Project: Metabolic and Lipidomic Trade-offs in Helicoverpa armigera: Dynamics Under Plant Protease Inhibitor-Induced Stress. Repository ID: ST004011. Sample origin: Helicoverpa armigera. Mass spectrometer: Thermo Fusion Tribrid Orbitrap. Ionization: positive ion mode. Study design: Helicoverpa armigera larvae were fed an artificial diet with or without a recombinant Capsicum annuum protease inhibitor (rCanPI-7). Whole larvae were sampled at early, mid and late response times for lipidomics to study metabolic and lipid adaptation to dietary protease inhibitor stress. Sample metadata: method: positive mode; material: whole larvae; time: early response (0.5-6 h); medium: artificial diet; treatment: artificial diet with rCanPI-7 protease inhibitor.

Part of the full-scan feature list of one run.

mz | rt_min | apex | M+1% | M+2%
333.144 | 1.52 | 4.4e4 | - | -
407.217 | 1.55 | 3.6e5 | 27 | 9
342.298 | 1.55 | 1.4e5 | 20 | -
364.280 | 1.55 | 1.4e5 | 19 | -
286.272 | 1.55 | 1.2e5 | - | -
450.258 | 1.55 | 9.9e4 | 35 | -
464.303 | 1.55 | 8.3e4 | - | -
553.274 | 1.55 | 4.5e4 | - | -
391.243 | 1.58 | 1.1e6 | 21 | -
393.258 | 1.58 | 7.4e5 | 26 | -
396.308 | 1.58 | 4.1e5 | 23 | -
641.263 | 1.58 | 3.9e5 | 41 | -
304.282 | 1.58 | 2.0e5 | 16 | -
450.201 | 1.58 | 1.9e5 | - | -
390.355 | 1.58 | 1.7e5 | 18 | -
324.287 | 1.58 | 1.4e5 | 18 | -
368.311 | 1.58 | 1.3e5 | - | -
560.329 | 1.58 | 1.2e5 | - | -
478.232 | 1.58 | 7.1e4 | - | -
342.261 | 1.58 | 5.7e4 | - | -
465.140 | 1.58 | 5.6e4 | - | -
467.298 | 1.58 | 5.5e4 | - | -
619.281 | 1.61 | 1.0e6 | 32 | -
433.175 | 1.61 | 6.9e5 | 30 | 30
333.201 | 1.61 | 3.4e5 | 23 | -
410.287 | 1.61 | 3.0e5 | 22 | -
442.350 | 1.61 | 1.5e5 | 20 | -
709.250 | 1.61 | 1.2e5 | - | -
452.198 | 1.61 | 7.5e4 | - | -
511.826 | 1.61 | 5.9e4 | - | -
470.344 | 1.61 | 5.8e4 | - | -
413.298 | 1.61 | 4.5e4 | - | -
409.303 | 1.64 | 6.4e5 | 25 | -
564.302 | 1.64 | 4.9e5 | 32 | -
465.270 | 1.64 | 4.3e5 | - | -
381.272 | 1.64 | 3.2e5 | 19 | -
281.245 | 1.64 | 1.9e5 | - | -
860.523 | 1.64 | 1.4e5 | 46 | -
403.254 | 1.64 | 1.4e5 | - | -
302.287 | 1.64 | 1.4e5 | - | -
580.277 | 1.64 | 1.0e5 | - | -
1193.592 | 1.64 | 8.6e4 | - | -
302.279 | 1.64 | 8.2e4 | - | -
315.191 | 1.64 | 6.1e4 | - | -
471.350 | 1.64 | 5.4e4 | - | -
422.287 | 1.64 | 5.1e4 | - | -
703.233 | 1.64 | 4.1e4 | - | -
614.326 | 1.67 | 1.0e6 | 30 | 5
302.314 | 1.67 | 5.0e5 | - | -
1118.572 | 1.67 | 3.2e5 | 68 | 26
852.531 | 1.67 | 2.6e5 | 54 | -
440.334 | 1.67 | 2.1e5 | - | -
834.520 | 1.67 | 1.8e5 | 58 | -
966.610 | 1.67 | 1.6e5 | - | -
522.255 | 1.67 | 1.5e5 | - | -
371.196 | 1.67 | 1.5e5 | - | -
1140.554 | 1.67 | 1.4e5 | 62 | -
302.321 | 1.67 | 1.1e5 | - | -
850.515 | 1.67 | 1.0e5 | - | -
288.251 | 1.67 | 1.0e5 | - | -
1136.595 | 1.67 | 9.9e4 | 56 | -
560.236 | 1.67 | 8.9e4 | - | -
302.324 | 1.67 | 7.8e4 | - | -
522.260 | 1.67 | 7.0e4 | - | -
910.573 | 1.67 | 7.0e4 | - | -
429.329 | 1.67 | 4.8e4 | - | -
500.274 | 1.70 | 1.1e6 | 28 | 6
1035.635 | 1.70 | 1.0e6 | 61 | 17
478.290 | 1.70 | 1.0e6 | 23 | -
819.617 | 1.70 | 9.5e5 | 58 | -
1015.570 | 1.70 | 7.7e5 | 47 | 20
1043.552 | 1.70 | 4.8e5 | 43 | 20
1019.529 | 1.70 | 3.5e5 | - | -
519.300 | 1.70 | 3.2e5 | - | -
1057.616 | 1.70 | 3.1e5 | 59 | 25
1039.593 | 1.70 | 2.6e5 | 59 | -
848.560 | 1.70 | 2.1e5 | 39 | -
521.839 | 1.70 | 1.9e5 | - | -
514.839 | 1.70 | 1.8e5 | - | -
355.282 | 1.70 | 1.7e5 | - | -
608.290 | 1.70 | 1.7e5 | 34 | -
561.278 | 1.70 | 1.3e5 | - | -
1061.575 | 1.70 | 1.2e5 | 45 | -
1041.510 | 1.70 | 1.1e5 | 54 | -
1114.612 | 1.70 | 9.5e4 | - | -
256.298 | 1.70 | 9.5e4 | - | -
832.504 | 1.70 | 9.1e4 | - | -
842.512 | 1.70 | 8.0e4 | - | -
869.530 | 1.70 | 7.8e4 | 61 | -
1182.768 | 1.70 | 7.0e4 | - | -
602.273 | 1.70 | 6.3e4 | - | -
1021.540 | 1.70 | 5.7e4 | - | -
284.329 | 1.70 | 4.9e4 | - | -
476.317 | 1.70 | 4.2e4 | - | -
997.546 | 1.73 | 1.1e6 | 63 | 21
951.541 | 1.73 | 9.0e5 | 59 | 18
272.293 | 1.73 | 6.8e5 | 20 | -
500.310 | 1.73 | 4.7e5 | 29 | -
1072.567 | 1.73 | 4.2e5 | 53 | -
306.277 | 1.73 | 3.4e5 | 24 | -
775.591 | 1.73 | 2.4e5 | 41 | -
518.357 | 1.73 | 2.3e5 | - | -
504.268 | 1.73 | 1.9e5 | 38 | 59
973.523 | 1.73 | 1.9e5 | 57 | -
1094.549 | 1.73 | 1.8e5 | 81 | -
458.263 | 1.73 | 1.6e5 | 24 | -
340.282 | 1.73 | 1.5e5 | - | -
514.230 | 1.73 | 1.5e5 | - | -
518.279 | 1.73 | 1.2e5 | - | -
349.319 | 1.73 | 1.1e5 | - | -
560.226 | 1.73 | 9.5e4 | - | -
1037.551 | 1.73 | 9.1e4 | 102 | -
518.254 | 1.73 | 6.7e4 | - | -
864.552 | 1.73 | 6.6e4 | - | -
964.582 | 1.73 | 6.2e4 | - | -
320.285 | 1.73 | 5.8e4 | - | -
706.424 | 1.73 | 5.7e4 | - | -
665.456 | 1.73 | 5.5e4 | - | -
1024.639 | 1.73 | 5.4e4 | - | -
647.315 | 1.73 | 5.3e4 | - | -
673.426 | 1.73 | 4.8e4 | - | -
433.232 | 1.73 | 4.5e4 | - | -
658.506 | 1.73 | 4.0e4 | - | -
476.254 | 1.76 | 2.1e5 | - | -
847.547 | 1.76 | 1.8e5 | - | -
511.324 | 1.76 | 8.3e4 | - | -
1083.557 | 1.76 | 5.2e4 | - | -
562.357 | 1.76 | 4.4e4 | - | -
490.287 | 1.79 | 8.2e5 | 28 | -
422.324 | 1.79 | 4.9e5 | 26 | -
844.528 | 1.79 | 2.3e5 | 52 | -
476.258 | 1.79 | 2.1e5 | - | -
445.244 | 1.79 | 1.8e5 | 35 | -
1020.531 | 1.79 | 1.6e5 | - | -
786.521 | 1.79 | 1.3e5 | 48 | -
1065.533 | 1.79 | 1.3e5 | 55 | -
426.258 | 1.79 | 1.2e5 | - | -
336.308 | 1.79 | 7.1e4 | - | -
263.235 | 1.79 | 6.8e4 | - | -
424.303 | 1.79 | 6.0e4 | - | -
480.305 | 1.82 | 1.1e6 | 27 | -
429.269 | 1.82 | 1.0e6 | 24 | -
339.248 | 1.82 | 6.7e5 | 17 | -
520.238 | 1.82 | 2.7e5 | 23 | -
806.547 | 1.82 | 2.4e5 | 41 | -
395.274 | 1.82 | 2.0e5 | 27 | -
286.308 | 1.82 | 1.6e5 | - | -
437.371 | 1.82 | 8.7e4 | - | -
582.207 | 1.82 | 7.2e4 | - | -
362.324 | 1.82 | 6.1e4 | - | -
411.248 | 1.82 | 5.7e4 | - | -
533.838 | 1.82 | 5.5e4 | - | -
509.284 | 1.85 | 4.7e5 | 24 | -
846.544 | 1.85 | 3.9e5 | - | -
371.324 | 1.85 | 3.7e5 | 23 | -
344.313 | 1.85 | 3.0e5 | - | -
862.539 | 1.85 | 2.6e5 | 46 | -
408.392 | 1.85 | 2.1e5 | 29 | -
360.241 | 1.85 | 2.1e5 | 18 | -
395.228 | 1.85 | 2.0e5 | - | -
528.302 | 1.85 | 1.9e5 | 33 | -
491.273 | 1.85 | 1.8e5 | 26 | -
464.274 | 1.85 | 1.2e5 | - | -
502.288 | 1.85 | 1.2e5 | - | -
328.319 | 1.85 | 1.1e5 | - | -
473.264 | 1.85 | 6.9e4 | - | -
380.334 | 1.85 | 5.4e4 | - | -
358.329 | 1.88 | 2.6e5 | - | -
393.306 | 1.88 | 1.2e5 | - | -
384.308 | 1.88 | 1.2e5 | 25 | -
531.266 | 1.88 | 9.6e4 | - | -
280.261 | 1.88 | 8.5e4 | - | -
708.485 | 1.88 | 7.2e4 | - | -
269.209 | 1.88 | 5.4e4 | - | -
752.511 | 1.88 | 4.7e4 | - | -
650.195 | 1.88 | 4.5e4 | - | -
344.277 | 1.91 | 5.2e5 | 19 | -
314.340 | 1.91 | 4.8e5 | - | -
397.198 | 1.91 | 4.5e5 | 26 | -
566.243 | 1.91 | 2.4e5 | 33 | -
360.272 | 1.91 | 2.2e5 | - | -
588.225 | 1.91 | 2.2e5 | 20 | -
263.126 | 1.91 | 2.0e5 | 22 | -
340.228 | 1.91 | 9.8e4 | - | -
884.521 | 1.91 | 7.4e4 | 57 | -
401.236 | 1.91 | 6.7e4 | - | -
599.376 | 1.91 | 4.6e4 | - | -
879.538 | 1.91 | 4.3e4 | - | -
340.246 | 1.91 | 4.2e4 | - | -
369.272 | 1.94 | 6.6e5 | 24 | -
316.283 | 1.94 | 2.3e5 | 22 | -
419.180 | 1.94 | 2.1e5 | 25 | -
365.227 | 1.94 | 2.0e5 | 26 | -
830.549 | 1.94 | 1.7e5 | 52 | -
391.254 | 1.94 | 1.7e5 | - | -
868.526 | 1.94 | 1.5e5 | - | -
381.201 | 1.94 | 1.5e5 | 18 | -
435.154 | 1.94 | 1.4e5 | 24 | -
267.170 | 1.94 | 1.3e5 | - | -
468.386 | 1.94 | 1.1e5 | - | -
664.459 | 1.94 | 9.4e4 | - | -
832.561 | 1.94 | 9.2e4 | - | -
620.433 | 1.94 | 8.9e4 | 53 | -
298.272 | 1.94 | 8.4e4 | - | -
512.412 | 1.94 | 8.2e4 | - | -
395.288 | 1.94 | 8.0e4 | 28 | -
415.314 | 1.94 | 6.6e4 | - | -
656.212 | 1.94 | 6.2e4 | - | -
616.459 | 1.94 | 6.1e4 | - | -
866.510 | 1.94 | 5.5e4 | - | -
969.588 | 1.94 | 5.2e4 | - | -
688.516 | 1.94 | 4.6e4 | - | -
409.232 | 1.98 | 7.3e5 | 24 | 8
318.298 | 1.98 | 6.5e5 | 19 | -
532.277 | 1.98 | 3.3e5 | 25 | -
812.537 | 1.98 | 3.0e5 | 54 | 15
572.433 | 1.98 | 8.4e4 | - | -
424.360 | 1.98 | 7.1e4 | - | -
476.310 | 1.98 | 6.3e4 | - | -
315.266 | 1.98 | 5.8e4 | - | -
584.290 | 1.98 | 5.5e4 | - | -
326.267 | 1.98 | 5.2e4 | - | -
504.316 | 1.98 | 5.0e4 | - | -
886.573 | 1.98 | 5.0e4 | - | -
431.253 | 1.98 | 4.2e4 | - | -
452.274 | 2.01 | 8.1e5 | 23 | 3
309.240 | 2.01 | 7.1e5 | 22 | -
284.293 | 2.01 | 6.7e5 | 20 | -
371.277 | 2.01 | 3.4e5 | 22 | -
416.334 | 2.01 | 1.9e5 | 25 | -
415.279 | 2.01 | 1.1e5 | - | -
474.256 | 2.01 | 7.8e4 | - | -
553.274 | 2.01 | 7.1e4 | - | -
835.523 | 2.01 | 4.4e4 | - | -
365.264 | 2.01 | 4.2e4 | - | -
365.206 | 2.04 | 4.6e5 | 20 | 8
282.277 | 2.04 | 2.6e5 | 16 | -
537.300 | 2.04 | 2.4e5 | 33 | -
360.345 | 2.04 | 1.5e5 | - | -
532.345 | 2.04 | 1.3e5 | 32 | -
576.407 | 2.04 | 1.2e5 | 34 | -
810.521 | 2.04 | 1.0e5 | 42 | -
409.191 | 2.04 | 8.2e4 | - | -
528.407 | 2.04 | 7.9e4 | 26 | -
494.344 | 2.04 | 7.5e4 | - | -
316.330 | 2.04 | 7.2e4 | - | -
388.303 | 2.04 | 6.0e4 | - | -
269.246 | 2.04 | 5.8e4 | - | -
556.439 | 2.04 | 4.4e4 | - | -
663.450 | 2.04 | 4.2e4 | - | -
497.307 | 2.04 | 4.1e4 | - | -
617.264 | 2.04 | 4.1e4 | - | -
301.139 | 2.07 | 9.3e5 | 16 | -
291.230 | 2.07 | 3.2e5 | 19 | -
313.271 | 2.07 | 3.1e5 | 18 | -
333.180 | 2.07 | 2.9e5 | 23 | -
573.300 | 2.07 | 2.8e5 | 27 | -
555.289 | 2.07 | 2.1e5 | 27 | -
341.204 | 2.07 | 2.1e5 | 20 | -
279.157 | 2.07 | 1.9e5 | 20 | -
317.113 | 2.07 | 1.4e5 | 18 | -
595.282 | 2.07 | 1.1e5 | 33 | -
327.251 | 2.07 | 9.3e4 | 24 | -
477.178 | 2.07 | 5.9e4 | - | -
568.383 | 2.07 | 4.8e4 | - | -
437.346 | 2.07 | 4.7e4 | - | -
590.397 | 2.07 | 4.5e4 | - | -
435.248 | 2.10 | 1.3e5 | 31 | -
532.381 | 2.10 | 1.3e5 | 29 | -
611.424 | 2.10 | 1.2e5 | 42 | -
595.357 | 2.10 | 1.1e5 | 46 | -
484.381 | 2.10 | 1.0e5 | 34 | -
417.237 | 2.10 | 9.7e4 | 30 | -
408.247 | 2.10 | 9.7e4 | - | -
315.343 | 2.10 | 9.0e4 | - | -
455.293 | 2.10 | 7.9e4 | - | -
339.188 | 2.10 | 6.7e4 | - | -
355.337 | 2.10 | 5.9e4 | - | -
457.229 | 2.10 | 5.6e4 | - | -
227.163 | 2.10 | 4.7e4 | - | -
328.355 | 2.10 | 4.1e4 | - | -
570.454 | 2.10 | 4.1e4 | - | -
367.222 | 2.13 | 6.1e5 | - | -
329.266 | 2.13 | 5.2e5 | 24 | -
498.279 | 2.13 | 4.4e5 | 22 | -
293.245 | 2.13 | 4.1e5 | 20 | -
488.355 | 2.13 | 1.1e5 | - | -
374.324 | 2.13 | 1.1e5 | - | -
440.355 | 2.13 | 1.0e5 | - | -
259.204 | 2.13 | 9.5e4 | - | -
545.340 | 2.13 | 9.0e4 | - | -
371.160 | 2.13 | 8.1e4 | - | -
288.920 | 2.13 | 6.3e4 | - | -
406.273 | 2.13 | 6.1e4 | - | -
363.191 | 2.13 | 5.5e4 | - | -
829.537 | 2.13 | 5.5e4 | - | -
373.304 | 2.13 | 5.3e4 | - | -
577.363 | 2.13 | 4.5e4 | - | -
398.324 | 2.16 | 9.6e5 | - | -
454.290 | 2.19 | 8.5e5 | - | -
319.282 | 2.19 | 6.5e5 | - | -
296.228 | 2.19 | 6.5e5 | - | -
312.259 | 2.19 | 5.9e5 | - | -
354.334 | 2.19 | 4.1e5 | - | -
520.386 | 2.25 | 1.0e6 | - | -
1041.124 | 2.25 | 9.2e5 | - | -
520.294 | 2.25 | 8.1e5 | 37 | -
1052.155 | 2.25 | 6.2e5 | - | -
523.875 | 2.25 | 5.4e5 | - | -
1118.644 | 2.25 | 2.7e5 | - | -
1030.132 | 2.28 | 3.8e5 | 82 | -
478.310 | 2.31 | 1.0e6 | - | -
478.306 | 2.31 | 7.8e5 | - | -
520.287 | 2.31 | 7.4e5 | 40 | -
520.419 | 2.31 | 3.6e5 | - | -
351.334 | 2.31 | 3.4e5 | - | -
520.263 | 2.31 | 3.2e5 | - | -
332.329 | 2.31 | 2.3e5 | - | -
1076.597 | 2.31 | 2.3e5 | - | -
339.287 | 2.34 | 1.1e6 | 23 | -
581.306 | 2.34 | 7.8e5 | - | -
977.555 | 2.34 | 5.4e5 | - | -
516.835 | 2.34 | 5.2e5 | - | -
1043.625 | 2.34 | 4.4e5 | 75 | -
461.282 | 2.34 | 2.3e5 | - | -
478.269 | 2.37 | 1.1e6 | - | -
1001.577 | 2.37 | 6.8e5 | 66 | 23
480.305 | 2.37 | 3.5e5 | 34 | -
478.320 | 2.37 | 2.1e5 | - | -
308.292 | 2.37 | 1.9e5 | - | -
309.240 | 2.37 | 1.4e5 | - | -
1020.101 | 2.39 | 4.7e5 | - | -
520.276 | 2.42 | 3.0e5 | - | -
274.272 | 2.42 | 1.8e5 | - | -
1007.133 | 2.42 | 1.3e5 | - | -
371.288 | 2.45 | 5.0e5 | - | -
966.587 | 2.45 | 4.7e5 | 47 | -
392.277 | 2.45 | 3.6e5 | - | -
839.581 | 2.48 | 7.1e5 | 34 | -
447.259 | 2.48 | 5.7e5 | 26 | -
928.633 | 2.48 | 5.3e5 | 51 | -
487.294 | 2.51 | 1.0e6 | 28 | -
964.577 | 2.51 | 2.6e5 | 62 | -
908.567 | 2.51 | 2.4e5 | - | -
817.600 | 2.51 | 2.3e5 | 66 | -
366.334 | 2.51 | 1.7e5 | - | -
263.235 | 2.51 | 1.4e5 | - | -
1006.130 | 2.51 | 1.3e5 | - | -
460.279 | 2.54 | 7.2e5 | 20 | -
1006.624 | 2.54 | 5.3e5 | - | -
1031.093 | 2.54 | 1.6e5 | 81 | -
837.539 | 2.54 | 1.4e5 | - | -
518.287 | 2.54 | 1.1e5 | - | -
393.280 | 2.54 | 1.0e5 | - | -
722.500 | 2.54 | 9.8e4 | - | -
291.230 | 2.54 | 9.0e4 | - | -
279.645 | 2.54 | 6.7e4 | - | -
802.986 | 2.57 | 2.7e5 | - | -
453.267 | 2.57 | 1.6e5 | - | -
1077.621 | 2.57 | 1.4e5 | - | -
520.216 | 2.57 | 1.1e5 | - | -
454.361 | 2.57 | 8.8e4 | - | -
445.285 | 2.57 | 6.7e4 | - | -
447.250 | 2.57 | 6.2e4 | - | -
332.313 | 2.57 | 5.9e4 | - | -
1051.615 | 2.60 | 2.3e5 | 130 | -
545.326 | 2.60 | 1.9e5 | - | -
418.386 | 2.60 | 1.3e5 | - | -
520.258 | 2.60 | 1.3e5 | - | -
325.235 | 2.60 | 1.2e5 | - | -
1007.591 | 2.60 | 1.2e5 | - | -
410.408 | 2.60 | 9.7e4 | - | -
1017.622 | 2.60 | 9.6e4 | - | -
675.442 | 2.60 | 9.6e4 | - | -
972.596 | 2.63 | 1.9e5 | 71 | -
466.289 | 2.63 | 1.4e5 | - | -
999.535 | 2.63 | 1.4e5 | - | -
506.285 | 2.63 | 1.3e5 | - | -
511.300 | 2.63 | 1.1e5 | - | -
678.474 | 2.63 | 8.7e4 | - | -
1023.560 | 2.63 | 8.7e4 | - | -
511.324 | 2.63 | 8.4e4 | - | -
803.487 | 2.63 | 8.4e4 | - | -
792.452 | 2.63 | 7.6e4 | - | -
840.567 | 2.66 | 7.6e5 | 44 | 14
1041.583 | 2.66 | 7.3e5 | 53 | 18
355.282 | 2.66 | 6.5e5 | 22 | -
914.604 | 2.66 | 3.6e5 | 37 | -
330.352 | 2.66 | 2.2e5 | - | -
542.342 | 2.66 | 1.4e5 | - | -
373.292 | 2.66 | 1.0e5 | - | -
979.560 | 2.66 | 8.6e4 | - | -
315.154 | 2.66 | 8.0e4 | - | -
547.355 | 2.69 | 2.1e5 | - | -
275.198 | 2.69 | 7.4e4 | - | -
584.223 | 2.69 | 6.8e4 | - | -
886.609 | 2.69 | 6.3e4 | - | -
652.211 | 2.69 | 5.9e4 | - | -
396.342 | 2.69 | 4.5e4 | - | -
610.305 | 2.72 | 6.6e5 | 24 | -
